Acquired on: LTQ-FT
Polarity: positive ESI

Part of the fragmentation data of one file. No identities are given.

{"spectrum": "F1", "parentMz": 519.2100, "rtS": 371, "peak_list": [[313.2989,42],[324.9825,34],[329.0888,8],[483.3039,24],[494.8391,27],[501.2002,100],[503.1324,25]]}

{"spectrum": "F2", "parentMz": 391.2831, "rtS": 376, "peak_list": [[133.0894,8],[149.0277,100],[150.0778,44],[166.9148,16],[167.9084,6],[204.1895,3],[251.0613,10],[256.7425,3],[261.7883,7],[275.9153,6],[278.9444,39],[280.0763,50],[316.3381,29],[322.0893,3],[351.3888,10],[356.0766,7],[374.1200,24],[375.1187,3]]}

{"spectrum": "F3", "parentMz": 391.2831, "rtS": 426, "peak_list": [[149.0209,100],[149.9406,31],[167.0446,10],[167.9218,5],[216.8161,4],[227.2748,3],[260.0927,8],[260.7207,4],[278.9898,18],[279.9724,65],[345.0096,4],[348.6931,10],[375.3370,24]]}

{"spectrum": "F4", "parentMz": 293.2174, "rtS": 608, "peak_list": [[130.0469,6],[147.0659,100],[233.2727,4],[235.2151,2],[247.0240,4],[257.1942,2]]}

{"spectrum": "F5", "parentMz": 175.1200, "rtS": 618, "peak_list": [[59.9077,27],[69.9511,3],[83.9147,2],[111.8793,5],[114.0746,3],[115.0386,3],[115.9355,42],[129.9915,56],[140.0190,3],[157.0301,82],[158.0150,100]]}

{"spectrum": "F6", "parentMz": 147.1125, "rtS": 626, "peak_list": [[129.2318,15],[130.0190,100]]}

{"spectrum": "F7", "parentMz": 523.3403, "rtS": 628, "peak_list": [[174.9800,12],[349.1846,100],[368.2647,29]]}

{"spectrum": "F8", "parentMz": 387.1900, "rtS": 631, "peak_list": [[195.9886,7],[213.0526,100],[232.0686,7]]}

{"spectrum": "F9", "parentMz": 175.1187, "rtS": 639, "peak_list": [[59.9512,23],[69.9756,2],[111.9431,4],[115.9517,36],[130.0674,48],[140.0074,2],[157.0132,73],[158.0072,100]]}

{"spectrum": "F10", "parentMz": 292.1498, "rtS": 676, "peak_list": [[133.0131,7],[142.1800,2],[160.0808,100],[230.8444,3]]}

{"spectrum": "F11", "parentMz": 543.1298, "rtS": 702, "peak_list": [[258.0929,4],[261.2374,3],[321.0842,3],[363.0964,64],[381.2248,100],[420.1365,5],[444.9091,9]]}

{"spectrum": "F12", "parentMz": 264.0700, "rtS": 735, "peak_list": [[174.0755,3],[200.0854,9],[228.0543,16],[246.0992,100]]}
